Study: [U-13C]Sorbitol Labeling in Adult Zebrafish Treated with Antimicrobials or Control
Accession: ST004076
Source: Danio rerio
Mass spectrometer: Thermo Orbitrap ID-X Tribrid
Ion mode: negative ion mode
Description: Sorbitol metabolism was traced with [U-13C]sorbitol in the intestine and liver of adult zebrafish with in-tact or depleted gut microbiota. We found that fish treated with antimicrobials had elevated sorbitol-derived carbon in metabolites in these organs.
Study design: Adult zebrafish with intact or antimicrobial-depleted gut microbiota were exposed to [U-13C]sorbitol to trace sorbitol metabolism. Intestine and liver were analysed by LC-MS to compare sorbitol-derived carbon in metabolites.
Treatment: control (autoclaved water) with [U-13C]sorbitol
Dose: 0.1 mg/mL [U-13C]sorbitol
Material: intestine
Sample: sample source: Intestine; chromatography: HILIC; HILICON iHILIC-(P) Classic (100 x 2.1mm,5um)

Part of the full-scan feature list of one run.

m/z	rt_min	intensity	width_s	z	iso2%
118.993	1.01	1.6e4	13	-	-
116.072	1.01	1.1e4	44	-	-
73.030	1.03	4.9e4	6	-	-
151.043	1.03	4.2e3	3	-	-
156.991	1.04	3.5e4	8	-	-
127.015	1.05	5.9e3	64	-	-
112.052	1.06	2.1e4	47	-	-
119.947	1.08	1.1e4	36	-	-
146.969	1.08	4.7e3	18	-	-
120.038	1.09	2.5e4	4	-	-
94.981	1.10	7.8e4	7	-	-
130.087	1.14	1.9e4	64	-	-
156.001	1.14	7.0e3	12	-	-
151.043	1.14	6.4e3	9	1	-
182.989	1.15	1.0e5	46	1	-
270.101	1.15	1.6e4	8	-	-
356.171	1.15	6.0e3	7	1	-
293.176	1.16	4.3e4	6	-	-
396.348	1.16	4.2e3	6	1	-
413.270	1.17	2.7e4	4	1	-
495.315	1.17	2.7e4	4	1	-
507.315	1.17	1.9e4	4	1	38
429.265	1.17	1.0e4	5	1	-
498.930	1.17	5.5e3	5	-	-
727.528	1.18	8.7e3	4	1	-
96.168	1.18	7.3e3	3	-	-
96.167	1.18	6.2e3	3	-	-
751.528	1.18	6.1e3	4	1	-
525.326	1.19	5.5e4	4	1	-
699.497	1.19	3.4e4	4	1	-
701.512	1.19	1.3e4	3	1	-
815.513	1.19	8.5e3	4	-	-
773.512	1.19	8.5e3	5	1	-
725.512	1.19	8.4e3	4	1	-
479.320	1.19	5.5e3	4	-	-
331.061	1.19	4.9e3	4	-	-
817.502	1.19	4.8e3	4	1	-
797.560	1.19	4.5e3	4	1	-
747.497	1.20	1.2e5	4	1	13
721.481	1.20	4.1e4	5	1	-
298.943	1.20	4.0e4	4	1	5
773.534	1.20	2.2e4	4	1	78
723.497	1.20	2.1e4	4	1	-
769.529	1.20	1.7e4	4	1	57
733.481	1.20	1.7e4	4	1	18
841.529	1.20	1.4e4	4	1	-
217.003	1.20	1.3e4	65	-	-
793.529	1.20	1.1e4	3	1	-
795.545	1.20	1.1e4	3	1	-
729.486	1.20	9.1e3	4	1	-
541.320	1.20	8.4e3	4	1	-
317.139	1.20	6.5e3	3	-	-
441.224	1.20	5.7e3	7	1	-
477.304	1.20	5.3e3	4	-	-
733.518	1.20	5.3e3	3	1	-
761.512	1.20	5.2e3	4	-	-
352.213	1.20	5.1e3	6	-	-
407.051	1.20	4.8e3	3	-	-
702.496	1.20	4.5e3	3	-	-
325.184	1.21	1.0e5	4	-	-
339.200	1.21	4.3e4	5	1	-
543.336	1.21	2.4e4	5	1	-
745.481	1.21	2.4e4	4	1	-
407.092	1.21	1.9e4	4	1	-
747.518	1.21	1.9e4	4	1	82
363.066	1.21	1.6e4	6	1	-
277.075	1.21	1.6e4	5	-	-
279.163	1.21	8.0e3	4	-	-
243.009	1.21	7.1e3	18	-	-
361.202	1.21	6.5e3	3	-	-
319.158	1.21	6.1e3	4	-	-
463.289	1.21	5.4e3	4	-	-
397.368	1.21	5.1e3	3	-	-
242.176	1.21	4.5e3	4	-	-
395.353	1.21	4.4e3	3	-	-
719.465	1.22	1.3e5	4	1	-
239.067	1.22	1.0e5	4	-	-
699.520	1.22	9.2e4	3	1	21
311.169	1.22	7.8e4	5	1	-
265.148	1.22	7.1e4	5	-	-
651.521	1.22	4.7e4	4	1	-
673.505	1.22	2.7e4	4	1	-
727.552	1.22	2.6e4	3	1	-
369.337	1.22	2.2e4	3	-	-
703.471	1.22	1.9e4	6	1	-
725.536	1.22	1.8e4	3	1	-
653.536	1.22	1.7e4	3	-	-
703.551	1.22	1.7e4	4	1	-
383.353	1.22	1.5e4	4	-	-
723.520	1.22	1.4e4	4	1	-
697.505	1.22	1.1e4	3	1	-
743.466	1.22	1.0e4	3	1	-
705.486	1.22	9.6e3	4	1	-
745.504	1.22	8.0e3	4	1	-
625.504	1.22	7.0e3	3	-	-
627.520	1.22	5.3e3	3	-	-
355.322	1.22	3.1e4	4	1	-
675.520	1.22	2.9e4	3	1	-
677.536	1.22	2.9e4	4	1	-
381.338	1.22	2.5e4	4	1	-
